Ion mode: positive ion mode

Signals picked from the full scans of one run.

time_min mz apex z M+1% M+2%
0.49 158.964 6.9e1 - - -
0.70 225.990 2.2e2 - - -
0.70 385.928 9.8e1 - - -
0.71 223.990 6.0e2 - - -
0.71 182.963 4.3e2 - - -
0.71 640.889 4.1e2 - - -
0.71 200.975 3.8e2 - - -
0.71 638.890 3.8e2 - - -
0.71 639.892 3.4e2 - - -
0.71 111.011 3.1e2 - - -
0.71 641.888 3.1e2 - - -
0.71 382.935 2.7e2 - - -
0.71 642.885 2.4e2 - - -
0.71 224.994 2.4e2 - - -
0.71 213.919 2.0e2 - - -
0.71 384.934 1.9e2 - - -
0.71 413.889 1.8e2 - - -
0.71 670.845 1.8e2 - - -
0.71 383.936 1.7e2 - - -
0.71 114.990 1.5e2 1 15 -
0.71 151.038 1.5e2 - - -
0.71 183.967 1.4e2 - - -
0.71 643.876 1.3e2 - - -
0.71 201.978 1.2e2 - - -
0.71 410.931 1.2e2 - - -
0.71 202.974 1.1e2 1 19 -
0.71 415.886 1.1e2 - - -
0.71 524.912 9.4e1 - - -
0.71 612.895 8.3e1 - - -
0.71 129.036 7.4e1 - - -
0.71 269.955 7.4e1 - - -
0.71 255.949 7.3e1 - - -
0.71 450.905 7.1e1 - - -
0.71 411.931 6.8e1 - - -
0.71 557.863 6.5e1 - - -
0.71 296.950 6.4e1 - - -
0.71 614.873 6.0e1 - - -
0.71 441.887 5.8e1 - - -
0.71 100.028 5.6e1 - - -
0.72 110.000 8.0e2 - - -
0.72 112.008 3.1e2 - - -
0.72 669.848 2.2e2 - - -
0.72 671.844 2.1e2 1 65 46
0.72 268.952 1.8e2 - - -
0.72 128.022 1.6e2 - - -
0.72 184.963 1.5e2 - - -
0.72 526.904 1.0e2 - - -
0.72 270.950 9.0e1 - - -
0.72 112.971 8.0e1 - - -
0.72 613.890 7.6e1 - - -
0.72 110.266 6.5e1 - - -
0.72 498.915 6.3e1 - - -
0.73 254.946 2.4e2 - - -
0.73 140.964 2.1e2 - - -
0.73 412.930 8.8e1 - - -
0.73 231.928 7.3e1 - - -
0.73 386.928 5.6e1 - - -
0.78 542.736 5.4e2 - - -
0.78 458.776 4.5e2 - - -
0.78 528.757 9.2e1 - - -
0.79 290.849 2.4e3 - - -
0.79 800.579 2.0e2 - - -
0.79 718.620 1.9e2 - - -
0.79 374.812 8.8e1 - - -
0.79 892.503 8.7e1 - - -
0.79 206.884 1.5e3 - - -
0.79 122.925 9.0e2 - - -
0.79 292.852 7.7e2 - - -
0.79 208.888 4.3e2 - - -
0.79 124.926 1.8e2 - - -
0.79 448.758 1.2e2 - - -
0.79 622.647 8.5e1 - - -
0.81 208.976 8.3e2 - - -
0.82 175.121 3.9e2 - - -
0.82 204.874 1.4e2 - - -
0.83 185.034 9.0e2 - - -
0.83 104.102 5.9e2 - - -
0.83 348.784 9.7e1 - - -
0.84 174.897 1.7e2 - - -
0.84 105.113 9.0e1 - - -
0.85 130.047 5.7e2 - - -
0.85 310.830 1.4e2 - - -
0.85 258.115 1.4e2 - - -
0.85 305.139 8.4e1 - - -
0.85 148.059 6.3e2 1 10 -
0.85 147.077 4.8e2 - - -
0.86 104.072 2.0e2 - - -
0.86 102.058 1.1e2 - - -
0.88 104.106 2.3e2 - - -
0.88 219.030 2.0e2 - - -
0.89 455.119 6.2e2 - - -
0.89 382.092 5.6e1 - - -
0.90 293.068 4.6e2 - - -
0.90 138.055 2.5e2 - - -
0.90 263.019 5.8e2 - - -
0.91 116.070 4.2e2 - - -
0.91 489.196 1.9e2 - - -
0.92 543.135 9.3e2 1 21 15
0.92 325.115 6.4e2 - - -
0.92 335.067 4.4e2 - - -
